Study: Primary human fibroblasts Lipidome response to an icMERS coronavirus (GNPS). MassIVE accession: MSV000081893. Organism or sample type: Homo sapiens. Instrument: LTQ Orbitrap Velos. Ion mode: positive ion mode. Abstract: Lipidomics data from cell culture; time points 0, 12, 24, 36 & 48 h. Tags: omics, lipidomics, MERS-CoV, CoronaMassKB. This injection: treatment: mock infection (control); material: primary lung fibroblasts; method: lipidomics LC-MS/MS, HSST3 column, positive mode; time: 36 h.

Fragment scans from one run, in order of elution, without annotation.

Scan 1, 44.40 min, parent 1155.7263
M/Z	intensity
1085.0931	100
255.2113	73
1069.0332	72
911.7389	72
945.4609	67
1039.9879	67
1096.6793	66
996.1178	63
1120.8351	58
325.1886	54
587.7139	50
1093.7509	49
465.6788	48
829.7061	45
691.5004	44
1077.6079	41
902.2018	40
1081.7024	39
1037.7637	39
953.7931	37
1112.6302	36
548.2378	36

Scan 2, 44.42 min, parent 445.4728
M/Z	intensity
132.1381	100
314.3413	37

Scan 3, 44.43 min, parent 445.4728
M/Z	intensity
314.3556	100
132.0788	66
429.0916	43
427.3810	19

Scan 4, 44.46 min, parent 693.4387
M/Z	intensity
184.0730	100
665.4316	24
185.0766	22
401.1862	10
457.2513	9
186.0766	7
124.9998	5

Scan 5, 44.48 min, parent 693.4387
M/Z	intensity
635.3831	100
675.5605	45
665.5098	45
184.0180	29
637.4424	21
674.7271	15
184.9966	8
676.6145	8
657.5523	7
619.5218	6
580.5562	6
605.6160	5
684.2826	5
591.3557	5
633.5596	5
659.5555	5
569.5326	4

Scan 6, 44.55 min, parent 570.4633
M/Z	intensity
369.3553	100
570.4625	92
370.3583	46
123.1168	46
368.3520	44
124.1201	20
329.3241	8
312.2975	7
328.3207	4
395.3707	4
311.2942	4

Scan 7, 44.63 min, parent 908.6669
M/Z	intensity
255.2518	100
227.1835	68
891.6560	33
515.4376	4

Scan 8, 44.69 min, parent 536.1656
M/Z	intensity
299.0615	100
281.0509	61
149.0447	54
415.0361	37
344.9760	23
167.0553	16
359.0284	16
104.1070	11
221.0838	11
223.0633	10
341.0176	8
239.0945	7
184.0732	6
326.9653	6
225.0427	4

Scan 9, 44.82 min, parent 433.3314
M/Z	intensity
289.1164	100
275.0538	89
141.0768	68
127.0476	61
293.1179	47
415.3847	45
307.2334	40
320.9057	32
322.9225	31
85.0797	23
99.0180	15
315.3424	14
316.3143	10
377.3672	8
416.3477	8
349.3542	8
363.3560	6
387.3581	6
335.3643	6
148.9846	6
319.0193	6
321.6584	5

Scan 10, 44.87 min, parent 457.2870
M/Z	intensity
457.2857	100
401.2234	35
345.1608	4

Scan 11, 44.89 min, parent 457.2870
M/Z	intensity
401.2535	100
439.4018	12
402.1147	5

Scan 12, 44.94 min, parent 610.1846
M/Z	intensity
355.0694	100
285.0093	27
221.0839	25
299.0614	20
149.0447	16
239.0945	16
281.0508	12
400.9842	10
415.0360	10
418.9948	7
344.9761	5
167.0554	4

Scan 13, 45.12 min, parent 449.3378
M/Z	intensity
431.4133	100
393.2196	17
391.3521	11
123.1173	9
413.4891	8
432.3671	7
291.2120	5
433.2225	5
389.3690	5
151.0633	5
193.2148	4
417.4872	4
419.4329	4

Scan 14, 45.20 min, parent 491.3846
M/Z	intensity
473.4869	100
431.3807	21
433.5016	10
434.4749	9
417.4818	8
474.4551	8
455.4594	7
472.6506	6
435.3857	6

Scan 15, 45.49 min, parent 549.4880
M/Z	intensity
493.3047	100
531.6088	25
489.4907	7
532.5291	5
494.3177	5
321.3797	4

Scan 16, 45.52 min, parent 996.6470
M/Z	intensity
978.8322	100
938.6538	52
979.7406	36
937.9567	19
806.3960	18
947.5883	16
688.6302	16
960.7384	16
898.9749	16
895.2346	14
911.4946	13
458.3907	12
879.6188	12
828.8331	12
834.8138	11
754.8617	11
910.8623	11
749.6785	11
909.4897	11
884.8866	10
728.6440	10
719.5416	10

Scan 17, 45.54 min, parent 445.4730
M/Z	intensity
314.3245	100
132.0724	64
429.1278	35
427.3719	13
428.4465	4

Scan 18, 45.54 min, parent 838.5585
M/Z	intensity
184.0731	100
207.9973	11
655.6187	11
838.5658	8
146.9815	7
227.2004	6
657.7331	4
106.8875	4
120.9663	4

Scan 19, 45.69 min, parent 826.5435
M/Z	intensity
184.0018	100
808.7767	78
739.6074	40
767.5972	38
641.6248	37
792.7777	31
741.6714	26
726.7526	17
768.6578	13
766.9659	11
314.3923	10
708.7582	10
685.8088	9
643.6984	8
790.7515	8
809.7010	8
794.6840	7
541.5874	7
725.1675	7
658.6017	7
570.4908	7
441.2585	6

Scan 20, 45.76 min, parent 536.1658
M/Z	intensity
299.0614	100
281.0508	60
149.0447	55
415.0359	40
344.9758	24
167.0552	17
359.0280	15
221.0838	11
223.0631	10
341.0174	8
239.0942	7
104.1069	7
326.9651	5

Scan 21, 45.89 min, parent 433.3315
M/Z	intensity
275.0935	100
289.0972	99
141.0800	55
127.0812	52
320.9694	47
322.9655	35
293.2076	33
415.4461	31
307.2576	25
195.0952	19
85.0852	18
99.1011	9
149.0169	9
315.3937	8
416.3920	6
335.3481	6
208.9818	6
375.4088	5
177.1188	5
363.4210	5
211.0137	5
319.0330	4

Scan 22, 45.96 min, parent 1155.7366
M/Z	intensity
1068.7018	100
795.8781	98
822.2264	82
1001.6517	80
1138.0963	75
1052.0571	70
1123.9230	64
668.4960	64
864.4784	63
737.8987	58
1070.7338	57
873.3279	56
999.8207	55
870.6067	49
929.8444	46
898.7603	45
707.6938	44
478.5517	44
826.9843	42
1097.9897	42
891.6620	41
627.5651	39

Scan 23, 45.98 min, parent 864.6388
M/Z	intensity
255.2234	100
227.1513	76
847.7015	34
509.2694	30
463.2642	16
846.8396	12
515.4806	5

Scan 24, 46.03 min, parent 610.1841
M/Z	intensity
355.0698	100
285.0095	28
221.0841	26
299.0616	21
239.0947	17
149.0448	16
281.0510	13
227.2004	12
283.2632	12
400.9846	11
415.0363	9
418.9953	7
344.9760	4
167.0553	4

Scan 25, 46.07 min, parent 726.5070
M/Z	intensity
184.0226	100
666.6573	17
667.5901	15
708.6925	9
628.5902	7
627.6049	5
709.6041	5
553.1476	4

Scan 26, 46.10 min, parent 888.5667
M/Z	intensity
870.7777	100
829.6199	73
255.1776	36
622.6954	35
801.6772	32
871.5841	26
856.5856	24
814.5701	19
703.8090	18
830.7576	17
310.3372	17
811.5751	17
509.3580	16
747.8267	15
825.5587	13
802.7938	12
803.7885	11
621.6216	11
579.6768	11
698.7782	10
682.5928	10
487.3817	10

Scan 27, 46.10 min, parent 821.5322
M/Z	intensity
339.2890	100
184.0730	56
227.1999	41
385.2726	26
311.2357	26
255.2306	12
199.1693	12
821.5231	10
309.2787	10
133.0858	8
293.2258	8
649.5151	7
483.2492	7
269.2235	6
120.9665	5
624.3671	5
367.2641	4
109.1010	4
185.0751	4
696.3906	4

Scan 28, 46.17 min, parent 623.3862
M/Z	intensity
511.2598	100
455.1972	59
567.3221	24
399.1349	9

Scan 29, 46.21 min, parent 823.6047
M/Z	intensity
340.3206	100
123.1167	18
202.1069	18
283.2629	16
284.1852	9
623.4982	8
366.3362	8
184.0730	7
102.0913	6
324.2165	6

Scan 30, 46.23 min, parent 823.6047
M/Z	intensity
623.5916	100
340.3365	60
723.6953	21
705.7168	21
402.2588	17
284.2059	14
567.5045	10
283.2844	8
583.5692	5

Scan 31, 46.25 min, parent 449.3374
M/Z	intensity
431.4617	100
391.4422	17
413.4362	8
432.4162	7
389.4698	6
123.0981	6
393.3138	5
151.1572	5

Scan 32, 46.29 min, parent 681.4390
M/Z	intensity
184.0731	100
556.4696	52
557.4721	38
363.1707	12
185.0767	10
227.2004	4

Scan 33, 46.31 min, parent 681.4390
M/Z	intensity
556.5784	100
663.7684	83
557.5553	53
184.1116	45
625.4794	32
621.5603	25
662.8370	25
664.6151	23
623.6024	21
569.6800	21
363.3135	17
649.8052	14
593.6418	14
540.6075	13
549.3680	12
624.7006	12
673.1396	12
565.8807	11
620.3039	11
419.3651	11
496.5882	10
551.5399	9

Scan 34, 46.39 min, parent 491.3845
M/Z	intensity
473.5124	100
431.4390	25
455.5089	12
435.4402	8
474.4774	8
463.4462	8
417.4940	7
459.5367	5
482.9913	5
151.1324	4

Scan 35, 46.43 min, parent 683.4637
M/Z	intensity
552.6067	100
370.4036	69
314.3410	34
132.1380	17
371.2038	6
253.1400	6
359.0249	5
311.1817	5
429.0898	4

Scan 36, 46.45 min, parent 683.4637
M/Z	intensity
552.7773	100
665.6774	65
624.6026	25
314.3733	24
664.7043	18
623.2777	17
609.6480	16
666.5242	16
625.6635	13
502.5115	12
627.4637	11
674.3594	10
567.1891	10
558.6897	10
647.6960	9
639.5917	8
429.2242	8
571.5600	8
648.7381	8
551.6702	7
607.4284	7
505.6106	7

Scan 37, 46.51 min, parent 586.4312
M/Z	intensity
568.4507	100
569.4081	42
474.5215	25
575.8209	20
542.7828	15
526.4017	13
544.3898	11
527.5034	10
554.7133	10
473.5374	10
543.6006	10
528.5472	10
529.5208	9
550.8170	9
531.4604	8
533.1994	7
483.4146	6
335.2783	6
460.4385	6
530.4050	6
578.3304	5
498.3740	5

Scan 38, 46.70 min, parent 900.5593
M/Z	intensity
184.0729	100
281.2468	22
309.2784	20
133.0863	6

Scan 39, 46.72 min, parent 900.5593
M/Z	intensity
882.9093	100
715.8259	80
309.3206	59
883.9517	58
813.6858	53
281.3280	50
774.4352	30
815.6260	28
740.7052	24
870.6362	22
816.6981	19
842.6147	19
640.6208	17
868.6218	17
848.8131	15
892.0793	15
827.6539	14
632.0325	13
184.2124	13
798.8303	13
865.6943	13
809.7075	13

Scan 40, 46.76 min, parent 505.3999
M/Z	intensity
487.4740	100
445.4539	13
407.3528	12
469.5077	11
488.4467	9
449.3722	8
459.4539	7
447.4879	6
497.0475	6
473.5406	5
417.3401	5
431.4597	5

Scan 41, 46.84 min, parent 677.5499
M/Z	intensity
184.0732	100
185.0768	28
186.0775	13

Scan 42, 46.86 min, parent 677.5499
M/Z	intensity
184.0556	100
185.0243	34
659.6735	22
186.0470	15

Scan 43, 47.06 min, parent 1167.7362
M/Z	intensity
1150.2799	100
1037.7268	57
639.7332	47
1131.8411	39
1082.8146	38
709.7132	37
841.9348	34
912.1952	32
780.5587	27
1150.9958	27
698.4422	26
1091.9569	23
1077.7296	21
735.4679	18
530.7264	18
551.1251	17
676.5848	17
324.3495	16
1031.7848	15
848.0884	15
791.9894	15
711.7088	15

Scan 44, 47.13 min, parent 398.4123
M/Z	intensity
380.3890	100
368.3886	48
102.0914	11
352.3568	10
338.3459	8
97.1013	8
338.3733	7
298.3069	5
111.1169	4
352.3117	4
109.1013	4
123.1169	4
213.0527	4

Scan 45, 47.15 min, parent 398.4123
M/Z	intensity
380.4226	100
381.3602	43
352.4278	19
299.2266	19
368.3793	15
342.3366	9
366.3393	8
338.3602	6

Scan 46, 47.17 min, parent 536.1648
M/Z	intensity
299.0614	100
281.0508	58
149.0447	55
415.0360	38
344.9758	25
167.0552	16
359.0279	15
221.0839	10
223.0632	10
341.0175	8
239.0945	7
326.9649	6
225.0425	4

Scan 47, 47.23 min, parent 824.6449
M/Z	intensity
255.2170	100
227.1881	67
807.6991	7
227.8304	7
255.8385	7
765.6149	5
806.6671	5

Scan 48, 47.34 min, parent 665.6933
M/Z	intensity
609.4767	100
630.7010	80
665.6857	72
647.7242	49
340.3826	41
327.3971	23
648.6458	22
608.5383	21
227.2600	13
607.6311	13
605.1714	12
541.5813	9
633.5276	8
605.7980	8
542.5748	8
589.5901	6
629.7280	6
517.5062	5
654.6918	5
591.5663	5
535.5056	4
553.3697	4

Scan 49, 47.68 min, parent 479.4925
M/Z	intensity
140.1030	100
461.5246	59
433.4914	47
308.3550	14
423.3712	11
462.5473	10
460.5152	6
419.4764	5
443.5275	4
197.2194	4
210.1724	4

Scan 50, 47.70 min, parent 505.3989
M/Z	intensity
487.5456	100
445.5246	17
488.5316	9
311.2867	6
469.5426	6
496.9555	6

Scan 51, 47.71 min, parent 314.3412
M/Z	intensity
296.3839	100
297.1288	6

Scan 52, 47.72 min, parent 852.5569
M/Z	intensity
765.6144	100
834.7183	45
818.5603	14
766.6138	11
793.6302	7
667.8031	6
816.6638	6
776.7511	5
835.7943	5
184.1207	4

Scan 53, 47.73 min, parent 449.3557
M/Z	intensity
431.4550	100
290.1943	46
291.2000	39
141.1303	36
309.2197	34
142.1416	29
391.4368	26
308.2093	23
289.2730	20
85.0445	13
307.1861	10
123.1324	9
99.0535	9
143.1736	8
430.4373	7
151.1606	7
389.4327	6
407.4766	6
432.2960	6
165.1047	5
109.1273	5
323.3270	5

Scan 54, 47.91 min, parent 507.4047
M/Z	intensity
489.4954	100
451.2479	10
447.5085	10
490.4233	7
448.4405	6
449.5033	6

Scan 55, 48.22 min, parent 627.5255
M/Z	intensity
340.3599	100
341.3477	66
339.3647	44
609.6835	9
270.2849	7
571.5065	6
269.2804	5

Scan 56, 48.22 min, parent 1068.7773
M/Z	intensity
283.2629	100
227.2001	92
255.2314	37

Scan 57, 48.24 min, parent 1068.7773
M/Z	intensity
283.2492	100
227.1675	42
255.1987	24
1051.9905	19
1051.2606	5

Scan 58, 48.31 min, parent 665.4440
M/Z	intensity
541.4764	100
551.3279	72
540.4739	58
607.3890	40
495.2646	37
184.0727	32
146.9816	25
419.3993	17
497.2724	9
553.3486	7
609.4077	7
496.2682	7
227.1988	6
552.3286	6
417.4169	6
433.4183	5
332.4109	4

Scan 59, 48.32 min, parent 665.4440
M/Z	intensity
540.5704	100
541.5526	86
609.4508	67
607.4994	48
647.6042	32
608.4893	18
646.6234	14
648.6550	10
630.6674	7
553.4542	7
605.6396	6
419.4981	5
633.6772	5
535.3985	5
533.5588	5
184.0318	4

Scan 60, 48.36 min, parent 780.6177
M/Z	intensity
255.2314	100
227.2002	95
184.0731	57
185.0767	10

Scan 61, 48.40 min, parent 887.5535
M/Z	intensity
627.6012	100
626.5965	37
855.7192	19
625.6509	18
869.7289	10

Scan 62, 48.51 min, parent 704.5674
M/Z	intensity
184.0729	100
185.0766	20
186.0772	15

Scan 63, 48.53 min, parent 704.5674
M/Z	intensity
184.0249	100
185.0117	37
186.0281	26
686.6710	21
685.7197	6
